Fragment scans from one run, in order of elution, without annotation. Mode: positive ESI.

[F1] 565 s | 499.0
#1 77.8 5
#2 98.4 5
#3 104.5 6
#4 111.0 6
#5 140.8 6
#6 159.0 7
#7 227.0 100
#8 228.0 5
#9 254.0 4
#10 292.2 9
#11 294.9 5
#12 321.3 5
#13 362.9 38
#14 363.9 6
#15 365.9 11
#16 366.2 5
#17 430.9 17
#18 497.4 5

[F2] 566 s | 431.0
#1 83.5 10
#2 102.9 8
#3 104.8 7
#4 107.1 9
#5 110.1 8
#6 159.0 30
#7 164.4 10
#8 186.3 10
#9 223.7 7
#10 226.2 8
#11 227.0 100
#12 228.0 44
#13 247.0 7
#14 294.9 20
#15 320.9 8
#16 362.9 12
#17 429.3 12
#18 429.5 8

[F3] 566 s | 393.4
#1 134.1 13
#2 179.0 15
#3 181.0 12
#4 198.0 14
#5 207.4 14
#6 215.0 11
#7 226.9 13
#8 250.9 16
#9 362.4 17
#10 362.9 15
#11 368.8 12
#12 375.5 13
#13 380.4 12
#14 390.4 10
#15 390.7 12
#16 393.1 16
#17 393.2 13
#18 393.3 100

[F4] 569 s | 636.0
#1 130.6 10
#2 152.0 14
#3 159.0 33
#4 177.5 10
#5 223.1 12
#6 227.0 39
#7 297.1 10
#8 300.0 9
#9 362.9 56
#10 363.9 15
#11 364.9 12
#12 430.2 12
#13 430.9 100
#14 498.9 32
#15 566.9 22
#16 633.4 12
#17 634.4 9
#18 635.8 14

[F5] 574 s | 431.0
#1 87.1 8
#2 116.7 9
#3 159.0 7
#4 167.6 10
#5 224.1 8
#6 227.0 100
#7 228.0 7
#8 229.0 10
#9 242.4 8
#10 295.0 7
#11 343.1 9
#12 361.1 9
#13 362.9 6
#14 429.3 14
#15 429.4 7
#16 430.9 8
#17 431.2 7
#18 431.3 9

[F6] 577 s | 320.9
#1 93.7 34
#2 212.1 42
#3 252.9 31
#4 255.1 51
#5 281.9 39
#6 303.2 24
#7 318.2 41
#8 319.1 29
#9 319.2 100
#10 319.2 30
#11 321.1 62

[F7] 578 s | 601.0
#1 123.1 50
#2 159.0 42
#3 226.9 50
#4 226.9 74
#5 235.1 34
#6 269.2 41
#7 362.9 31
#8 430.9 100
#9 498.9 30
#10 501.0 40
#11 524.8 37
#12 566.9 35
#13 568.9 56
#14 570.4 42
#15 580.6 41
#16 597.6 37
#17 600.7 32
#18 600.9 44

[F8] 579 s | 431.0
#1 116.1 5
#2 129.7 6
#3 138.3 6
#4 138.7 9
#5 146.3 6
#6 158.0 8
#7 159.0 13
#8 160.4 8
#9 194.8 8
#10 226.9 6
#11 227.0 100
#12 228.0 6
#13 277.5 6
#14 294.9 13
#15 362.9 8
#16 428.3 9
#17 428.4 7
#18 429.4 8

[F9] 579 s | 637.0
#1 159.0 65
#2 179.0 32
#3 227.0 64
#4 228.0 18
#5 310.1 16
#6 310.3 13
#7 319.9 17
#8 353.2 13
#9 362.9 72
#10 363.0 16
#11 363.9 23
#12 430.9 100
#13 431.9 16
#14 498.9 34
#15 507.3 14
#16 566.9 27
#17 571.5 14
#18 635.0 14

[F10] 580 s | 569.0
#1 159.0 15
#2 163.9 18
#3 179.0 18
#4 210.4 16
#5 227.0 93
#6 227.9 14
#7 294.9 23
#8 362.7 22
#9 362.9 100
#10 363.9 27
#11 364.0 15
#12 364.9 28
#13 430.9 84
#14 431.0 16
#15 498.9 16
#16 567.5 14
#17 569.3 28
#18 569.4 24

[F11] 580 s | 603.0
#1 161.0 52
#2 177.8 49
#3 227.0 100
#4 228.0 43
#5 252.9 36
#6 332.9 46
#7 334.0 36
#8 362.9 38
#9 423.5 42
#10 430.9 33
#11 465.2 51
#12 468.9 43
#13 471.1 40
#14 490.1 34
#15 500.9 45
#16 566.9 55
#17 567.9 43
#18 568.3 34

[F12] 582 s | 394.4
#1 103.9 31
#2 171.8 25
#3 179.0 18
#4 181.0 33
#5 227.0 32
#6 244.7 18
#7 281.2 27
#8 329.2 25
#9 343.5 20
#10 353.8 27
#11 369.8 34
#12 377.2 23
#13 392.1 23
#14 392.3 30
#15 394.2 33
#16 394.2 27
#17 394.3 100
#18 394.4 23

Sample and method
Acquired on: maXis
Preparation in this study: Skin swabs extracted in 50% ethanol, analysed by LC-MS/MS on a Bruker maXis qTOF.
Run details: material: beauty product; run type: standard
Dataset: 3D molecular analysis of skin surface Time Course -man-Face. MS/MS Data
